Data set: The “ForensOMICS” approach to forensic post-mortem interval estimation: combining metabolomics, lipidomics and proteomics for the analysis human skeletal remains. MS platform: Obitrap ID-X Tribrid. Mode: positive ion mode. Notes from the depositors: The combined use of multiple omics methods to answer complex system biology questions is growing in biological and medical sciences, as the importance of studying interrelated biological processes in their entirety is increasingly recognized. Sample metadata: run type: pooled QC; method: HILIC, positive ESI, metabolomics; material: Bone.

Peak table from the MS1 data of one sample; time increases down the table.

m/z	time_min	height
753.4703	4.35	2.0e5
800.0576	4.35	1.9e5
728.5874	4.35	1.7e5
173.4585	4.35	1.7e5
775.4834	4.35	1.5e5
508.6596	4.35	1.5e5
665.9199	4.35	1.5e5
640.5351	4.35	1.4e5
756.5334	4.35	1.3e5
567.0266	4.35	1.3e5
682.9980	4.35	1.3e5
477.3093	4.35	1.3e5
687.9331	4.35	1.3e5
901.6241	4.35	1.2e5
511.3267	4.35	1.2e5
312.1412	4.35	1.1e5
549.0618	4.35	1.1e5
744.5823	4.35	1.1e5
433.2834	4.35	1.1e5
817.6428	4.35	1.1e5
607.7633	4.35	1.0e5
638.9719	4.35	1.0e5
581.7019	4.35	1.0e5
778.5462	4.35	9.7e4
553.7240	4.35	9.3e4
568.4777	4.35	9.2e4
877.6641	4.35	9.0e4
254.1382	4.35	8.9e4
524.4513	4.35	8.5e4
565.3603	4.35	8.5e4
281.1237	4.35	8.1e4
518.3203	4.35	7.8e4
401.2616	4.35	7.5e4
844.5838	4.35	7.5e4
137.0455	4.35	7.5e4
666.4682	4.35	7.3e4
865.5948	4.35	7.1e4
722.5107	4.35	6.7e4
508.9936	4.35	6.7e4
685.5645	4.35	6.4e4
370.2086	4.35	6.2e4
272.1488	4.35	6.1e4
118.1223	4.38	3.2e5
201.1594	4.38	1.3e5
252.1087	4.40	7.6e4
115.0751	4.40	5.1e4
814.0735	4.41	3.6e5
279.0694	4.41	3.3e5
755.5303	4.41	3.3e5
343.0317	4.41	2.3e5
195.0874	4.41	2.1e5
948.7179	4.41	2.1e5
762.5323	4.41	1.9e5
523.3346	4.41	1.8e5
173.4609	4.41	1.8e5
712.5075	4.41	1.7e5
905.6952	4.41	1.7e5
772.6131	4.41	1.5e5
607.4292	4.41	1.5e5
821.5690	4.41	1.5e5
567.3613	4.41	1.4e5
345.0296	4.41	1.4e5
731.9595	4.41	1.4e5
538.0102	4.41	1.3e5
879.6106	4.41	1.3e5
307.1372	4.41	1.2e5
371.1928	4.41	1.2e5
687.9331	4.41	1.2e5
278.0617	4.41	1.2e5
709.9461	4.41	1.2e5
555.3527	4.41	1.1e5
285.1553	4.41	1.1e5
469.0251	4.41	1.0e5
132.1016	4.41	9.6e4
653.4134	4.41	9.4e4
690.9953	4.41	9.4e4
819.5102	4.41	9.3e4
636.4453	4.41	9.2e4
563.7365	4.41	8.8e4
945.6515	4.41	8.8e4
468.3889	4.41	8.8e4
800.5592	4.41	8.5e4
644.4078	4.41	8.3e4
627.1014	4.41	8.3e4
527.0402	4.41	8.2e4
863.5354	4.41	8.1e4
921.6900	4.41	8.1e4
577.8677	4.41	8.1e4
463.0790	4.41	8.0e4
614.4832	4.41	7.8e4
841.5221	4.41	7.7e4
363.1657	4.41	7.5e4
858.6005	4.41	7.3e4
622.4398	4.41	7.2e4
173.4578	4.41	7.1e4
866.0976	4.41	6.9e4
668.9830	4.41	6.8e4
640.7379	4.41	6.7e4
100.0867	4.41	6.5e4
280.0597	4.41	6.1e4
646.9699	4.41	6.1e4
330.2634	4.41	5.9e4
637.1138	4.41	5.7e4
965.7170	4.41	5.5e4
269.0020	4.44	5.4e4
200.1027	4.45	2.0e5
267.0041	4.45	1.2e5
221.0165	4.45	6.3e4
484.0180	4.45	6.2e4
268.1287	4.45	5.8e4
418.0588	4.46	3.3e5
238.0430	4.46	3.0e5
237.0352	4.46	1.5e5
482.0204	4.46	1.1e5
183.0761	4.47	1.7e5
128.0816	4.47	8.6e4
239.0333	4.47	6.6e4
238.0584	4.47	6.2e4
155.0812	4.47	5.8e4
438.2980	4.48	5.1e4
293.1217	4.50	3.4e5
170.0809	4.50	6.8e4
197.0918	4.51	7.2e4
254.1132	4.52	2.3e5
271.1398	4.52	1.9e5
316.1975	4.52	5.4e4
342.2133	4.54	8.0e4
329.1928	4.54	5.5e4
329.1815	4.55	9.0e4
143.0813	4.55	8.5e4
146.0922	4.55	7.7e4
182.0897	4.55	6.4e4
302.1958	4.56	5.9e4
181.1445	4.56	1.0e5
482.3606	4.57	7.2e4
114.1023	4.57	5.0e4
187.1438	4.58	2.1e5
351.1639	4.58	1.0e5
651.4554	4.59	5.3e4
195.1601	4.61	9.4e4
126.0547	4.62	4.0e5
144.1129	4.62	1.1e5
478.9745	4.62	1.1e5
242.1496	4.62	1.0e5
721.5059	4.62	1.0e5
244.1288	4.62	8.7e4
549.0615	4.62	8.1e4
397.2081	4.62	6.9e4
400.2191	4.62	6.6e4
611.3876	4.62	6.3e4
464.2990	4.62	6.0e4
512.8216	4.62	6.0e4
453.7847	4.62	5.8e4
266.1108	4.63	8.9e4
422.2014	4.63	7.1e4
112.0866	4.68	1.2e5
170.1285	4.69	2.0e5
199.0710	4.70	1.4e5
734.0189	4.71	3.5e5
344.2280	4.71	3.4e5
601.9408	4.71	3.3e5
813.5723	4.71	3.3e5
326.3778	4.71	3.2e5
557.9144	4.71	2.8e5
777.5433	4.71	2.7e5
594.4448	4.71	2.7e5
904.6919	4.71	2.4e5
535.9013	4.71	2.4e5
687.4316	4.71	2.3e5
325.2329	4.71	2.3e5
665.4186	4.71	2.3e5
835.5849	4.71	2.2e5
355.1612	4.71	2.2e5
608.3848	4.71	2.1e5
621.3922	4.71	2.0e5
731.4577	4.71	2.0e5
548.7273	4.71	2.0e5
643.4054	4.71	2.0e5
709.4449	4.71	2.0e5
216.0976	4.71	1.9e5
816.6394	4.71	1.9e5
948.7180	4.71	1.9e5
992.7445	4.71	1.9e5
577.7434	4.71	1.8e5
728.5877	4.71	1.8e5
173.4611	4.71	1.8e5
304.2995	4.71	1.7e5
578.4131	4.71	1.7e5
799.5566	4.71	1.7e5
523.0004	4.71	1.7e5
483.3765	4.71	1.7e5
652.4109	4.71	1.6e5
753.4705	4.71	1.6e5
508.6598	4.71	1.6e5
640.5352	4.71	1.5e5
797.4974	4.71	1.5e5
857.5983	4.71	1.5e5
327.2009	4.71	1.5e5
772.6135	4.71	1.5e5
377.1435	4.71	1.4e5
775.4841	4.71	1.4e5
482.4051	4.71	1.4e5
592.7534	4.71	1.4e5
552.3509	4.71	1.3e5
920.6866	4.71	1.3e5
577.3661	4.71	1.3e5
489.3144	4.71	1.2e5
879.6111	4.71	1.2e5
821.5694	4.71	1.2e5
365.1435	4.71	1.2e5
173.4578	4.71	1.2e5
538.0103	4.71	1.2e5
339.1663	4.71	1.2e5
621.7693	4.71	1.2e5
964.7136	4.71	1.1e5
491.8754	4.71	1.1e5
607.4292	4.71	1.1e5
861.6699	4.71	1.1e5
552.4828	4.71	1.1e5
612.5038	4.71	1.1e5
570.4568	4.71	1.1e5
788.6086	4.71	1.0e5
554.0582	4.71	9.6e4
877.6651	4.71	9.6e4
749.0372	4.71	9.3e4
521.3350	4.71	9.1e4
656.5302	4.71	8.9e4
627.4360	4.71	8.9e4
901.6236	4.71	8.8e4
636.4451	4.71	8.8e4
611.0522	4.71	8.8e4
651.1209	4.71	8.7e4
844.0837	4.71	8.6e4
389.2576	4.71	8.4e4
524.7082	4.71	8.2e4
424.3634	4.71	8.2e4
923.6373	4.71	7.9e4
820.0116	4.71	7.9e4
496.4207	4.71	7.5e4
170.0921	4.71	7.4e4
379.1614	4.71	7.4e4
722.5083	4.71	7.1e4
408.3684	4.71	7.0e4
285.1554	4.71	7.0e4
540.4467	4.71	6.9e4
521.7720	4.71	6.7e4
597.7508	4.71	6.7e4
371.2280	4.71	6.5e4
716.4364	4.71	6.5e4
305.1567	4.71	6.3e4
480.4256	4.71	6.3e4
343.1611	4.71	6.3e4
784.4891	4.71	6.1e4
690.9960	4.71	6.1e4
848.5141	4.71	6.0e4
141.1020	4.71	6.0e4
110.0710	4.71	6.0e4
550.9199	4.71	6.0e4
539.7180	4.71	5.9e4
284.1601	4.71	5.6e4
708.5108	4.71	5.2e4
270.1444	4.74	9.3e4
292.1267	4.74	6.3e4
316.1975	4.74	6.0e4
434.2031	4.74	5.6e4
378.1752	4.74	5.4e4
201.1343	4.74	5.4e4
363.1657	4.75	1.1e5
260.2216	4.75	9.1e4
271.1397	4.76	1.2e5
226.1183	4.76	9.5e4
329.1928	4.76	5.4e4
149.0707	4.77	1.3e5
254.1131	4.78	3.6e5
492.2452	4.78	2.0e5
183.0761	4.78	1.0e5
194.1285	4.79	8.0e4
294.1251	4.79	6.5e4
126.0547	4.80	3.2e5
130.0973	4.81	1.2e5
226.0683	4.81	8.0e4
192.1129	4.83	5.3e4
166.0721	4.84	5.1e4
351.1639	4.87	2.2e5
312.1550	4.87	1.1e5
145.1333	4.87	7.8e4
173.4615	4.87	7.7e4
111.0550	4.87	7.6e4
295.1374	4.87	6.6e4
126.0547	4.88	3.0e5
311.1710	4.88	1.3e5
183.1125	4.88	9.2e4
129.0786	4.88	8.5e4
442.2296	4.88	7.4e4
245.1605	4.88	5.6e4
292.1751	4.91	7.5e4
241.1291	4.91	5.2e4
330.1656	4.92	6.1e4
158.1537	4.93	3.2e5
228.0975	4.93	1.5e5
199.1074	4.93	6.4e4
267.1060	4.94	2.9e5
252.0951	4.94	1.9e5
212.1026	4.94	1.6e5
171.1238	4.94	1.3e5
471.7953	4.94	1.3e5
174.1234	4.94	1.0e5
279.1699	4.94	9.9e4
245.1241	4.94	8.6e4
245.1856	4.94	7.0e4
185.0917	4.94	6.3e4
200.1027	4.94	5.5e4
218.1384	4.95	1.1e5
389.1027	4.97	1.6e5
572.1581	4.97	9.4e4
104.1068	4.97	8.7e4
287.1631	4.97	8.7e4
222.0194	4.97	7.6e4
242.1165	4.99	6.2e4
131.0813	4.99	5.2e4
297.1553	5.03	9.0e4
319.1372	5.04	6.3e4
270.1445	5.05	1.2e5
143.1177	5.05	7.8e4
427.2298	5.06	9.9e4
307.1374	5.07	5.9e4
126.0547	5.08	3.3e5
449.2118	5.08	9.2e4
179.1176	5.08	7.1e4
456.2087	5.09	1.1e5
422.2012	5.09	7.0e4
478.1905	5.10	1.6e5
295.0657	5.13	3.4e5
138.0425	5.13	2.4e5
514.2265	5.13	2.1e5
175.0014	5.13	9.2e4
475.2182	5.13	8.2e4
879.6106	5.13	8.1e4
489.3138	5.13	7.3e4
508.9931	5.13	7.2e4
341.1817	5.13	7.1e4
819.5097	5.13	7.0e4
797.9980	5.13	6.4e4
273.0837	5.13	6.0e4
267.1445	5.13	6.0e4
583.0748	5.13	6.0e4
383.1925	5.13	5.7e4
283.1396	5.13	5.2e4
181.0093	5.14	1.5e5
115.0629	5.16	1.6e5
250.1042	5.16	9.4e4
272.0862	5.17	5.8e4
136.0478	5.18	3.5e5
173.4586	5.18	8.8e4
126.0548	5.20	3.2e5
115.0629	5.20	2.3e5
249.1067	5.20	6.2e4
293.1216	5.21	1.6e5
537.6761	5.22	1.2e5
775.4840	5.22	8.8e4
289.0464	5.22	6.2e4
114.0614	5.23	1.7e5
174.1234	5.23	1.6e5
271.1397	5.23	1.5e5
253.1290	5.23	6.0e4
151.1439	5.24	8.7e4
126.0547	5.26	3.3e5
235.2013	5.27	2.1e5
226.0796	5.32	7.1e4
214.1184	5.33	1.8e5
721.5062	5.33	6.3e4
236.1003	5.33	6.1e4
197.0918	5.33	5.6e4
149.0707	5.36	6.8e4
121.0645	5.37	3.0e5
247.1438	5.38	5.3e4
337.1479	5.39	5.9e4
298.1393	5.40	5.2e4
138.0911	5.41	7.1e4
323.1323	5.41	6.2e4
201.1343	5.41	5.5e4
286.1870	5.41	5.2e4
651.1206	5.44	6.9e4
799.5558	5.47	4.2e5
608.3840	5.47	4.2e5
513.3863	5.47	4.1e5
709.4451	5.47	4.1e5
905.6956	5.47	4.0e5
813.5723	5.47	4.0e5
879.6093	5.47	4.0e5
621.3931	5.47	3.9e5
964.7148	5.47	3.9e5
923.6359	5.47	3.8e5
992.7462	5.47	3.8e5
535.3993	5.47	3.7e5
904.6922	5.47	3.7e5
326.3779	5.47	3.6e5
607.0935	5.47	3.6e5
548.7267	5.47	3.5e5
494.8112	5.47	3.5e5
